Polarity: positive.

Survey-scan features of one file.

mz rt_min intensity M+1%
893.486 17.06 2.1e2 52
853.454 17.06 1.6e2 53
419.314 17.08 1.8e2 -
763.521 17.10 2.2e2 -
694.495 17.10 1.4e2 47
685.434 17.11 5.4e2 52
764.534 17.11 4.9e2 52
708.508 17.11 3.7e2 48
750.520 17.12 1.1e3 46
763.514 17.12 2.4e2 -
663.456 17.12 1.9e2 52
742.498 17.12 1.5e2 -
594.593 17.12 1.0e2 -
592.581 17.17 1.0e2 -
441.296 17.18 3.0e2 34
636.636 17.22 1.2e2 -
618.588 17.22 1.1e2 -
632.604 17.24 1.0e2 -
620.606 17.25 1.2e2 59
421.331 17.25 1.0e2 -
622.623 17.26 1.1e2 -
662.648 17.28 1.1e2 -
580.577 17.29 9.9e1 -
621.433 17.33 4.6e2 40
604.575 17.33 1.0e2 -
592.575 17.34 1.2e2 57
650.645 17.34 1.0e2 -
608.605 17.36 1.2e2 -
606.591 17.38 1.1e2 -
648.641 17.41 1.0e2 -
797.507 17.44 9.8e3 -
798.521 17.44 4.3e3 31
771.463 17.44 1.1e3 48
792.559 17.44 9.3e2 53
731.432 17.44 8.2e2 39
865.504 17.44 4.9e2 56
821.541 17.44 4.3e2 47
753.403 17.44 3.5e2 42
1572.049 17.44 3.5e2 108
613.481 17.44 3.5e2 -
813.493 17.44 1.9e2 52
806.566 17.44 1.6e2 62
904.516 17.44 1.3e2 59
820.590 17.44 1.2e2 -
691.400 17.45 6.5e2 37
793.428 17.45 2.0e2 41
833.469 17.45 1.8e2 48
1021.641 17.45 2.0e2 53
622.615 17.47 1.1e2 -
594.591 17.51 1.1e2 -
622.626 17.51 1.0e2 -
621.430 17.53 1.8e2 -
636.632 17.53 1.1e2 -
634.620 17.54 1.2e2 56
648.633 17.56 1.0e2 -
171.184 17.60 3.1e2 -
100.112 17.60 1.8e2 -
144.981 17.61 3.2e2 -
146.980 17.61 1.6e2 -
103.957 17.61 1.0e2 -
226.951 17.66 3.4e2 -
566.887 17.66 1.6e2 -
362.927 17.66 1.6e2 -
770.846 17.67 1.6e2 -
430.912 17.68 2.8e2 -
158.965 17.68 1.7e2 -
838.835 17.68 1.6e2 19
906.827 17.68 1.1e2 -
702.861 17.69 1.9e2 17
974.809 17.69 1.0e2 -
498.903 17.70 1.6e2 -
634.874 17.70 1.6e2 -
498.898 17.71 1.5e2 -
648.633 17.71 1.0e2 -
265.963 17.76 1.2e2 -
449.791 17.82 3.3e2 -
149.953 17.82 2.3e2 -
100.507 17.82 1.8e2 -
299.884 17.82 1.7e2 -
115.966 17.83 1.5e2 -
151.952 17.83 1.1e2 -
243.885 17.83 2.4e2 -
182.964 17.83 2.2e2 -
223.989 17.83 1.1e2 -
241.882 17.88 4.7e2 25
341.810 17.88 1.0e2 -
258.885 17.88 1.8e2 -
313.814 17.88 1.1e2 29
282.911 17.88 1.1e2 -
182.979 17.92 1.5e2 -
158.960 17.93 4.2e2 -
128.952 17.93 1.9e2 -
110.017 17.94 1.8e2 -
154.990 17.94 1.6e2 -
130.966 17.99 2.6e2 -
234.947 17.99 1.4e2 -
193.921 18.03 1.1e2 -
113.961 18.10 5.8e2 -
141.956 18.15 5.8e2 -
246.863 18.23 1.1e2 -
